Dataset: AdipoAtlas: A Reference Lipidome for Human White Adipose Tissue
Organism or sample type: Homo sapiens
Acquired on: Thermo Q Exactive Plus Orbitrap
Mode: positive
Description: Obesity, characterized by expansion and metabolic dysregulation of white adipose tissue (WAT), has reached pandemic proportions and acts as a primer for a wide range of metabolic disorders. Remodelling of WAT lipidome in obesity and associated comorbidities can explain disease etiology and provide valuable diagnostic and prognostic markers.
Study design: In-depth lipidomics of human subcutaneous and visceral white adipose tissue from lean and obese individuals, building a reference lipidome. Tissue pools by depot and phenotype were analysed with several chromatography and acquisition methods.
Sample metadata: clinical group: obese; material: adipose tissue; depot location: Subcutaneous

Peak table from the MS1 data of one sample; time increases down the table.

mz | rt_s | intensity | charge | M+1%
836.012 | 364 | 1.6e6 | - | -
597.512 | 364 | 1.5e6 | - | -
926.527 | 364 | 1.2e6 | - | -
885.526 | 364 | 1.1e6 | - | -
920.575 | 364 | 1.0e6 | - | -
186.986 | 364 | 1.0e6 | - | -
1037.003 | 364 | 9.4e5 | - | -
447.020 | 364 | 8.2e5 | - | -
749.992 | 364 | 7.8e5 | - | -
169.751 | 364 | 5.0e5 | - | -
1171.534 | 365 | 2.1e6 | 2 | 124
829.004 | 365 | 2.0e6 | - | -
682.022 | 365 | 1.4e6 | - | -
253.975 | 365 | 1.2e6 | - | -
872.996 | 365 | 1.0e6 | - | -
319.078 | 365 | 9.7e5 | - | -
509.994 | 365 | 7.1e5 | - | -
254.082 | 365 | 6.4e5 | - | -
1116.364 | 365 | 8.6e5 | 3 | 144
831.995 | 365 | 8.5e5 | - | -
187.079 | 365 | 7.1e5 | - | -
663.081 | 365 | 4.7e5 | - | -
721.018 | 366 | 2.7e6 | - | -
400.078 | 366 | 1.7e6 | - | -
231.084 | 366 | 1.6e6 | - | -
1034.360 | 366 | 1.4e6 | - | -
678.479 | 366 | 1.4e6 | 2 | 69
838.571 | 366 | 1.2e6 | 1 | 76
220.167 | 366 | 1.2e6 | - | -
877.013 | 366 | 1.1e6 | - | -
713.007 | 366 | 1.1e6 | - | -
392.990 | 366 | 8.8e5 | - | -
365.017 | 366 | 6.0e5 | - | -
626.487 | 366 | 2.4e6 | - | -
718.979 | 366 | 2.4e6 | - | -
1036.000 | 366 | 1.5e6 | - | -
272.006 | 366 | 1.4e6 | - | -
351.016 | 366 | 1.3e6 | - | -
335.069 | 366 | 1.3e6 | - | -
417.072 | 366 | 1.1e6 | - | -
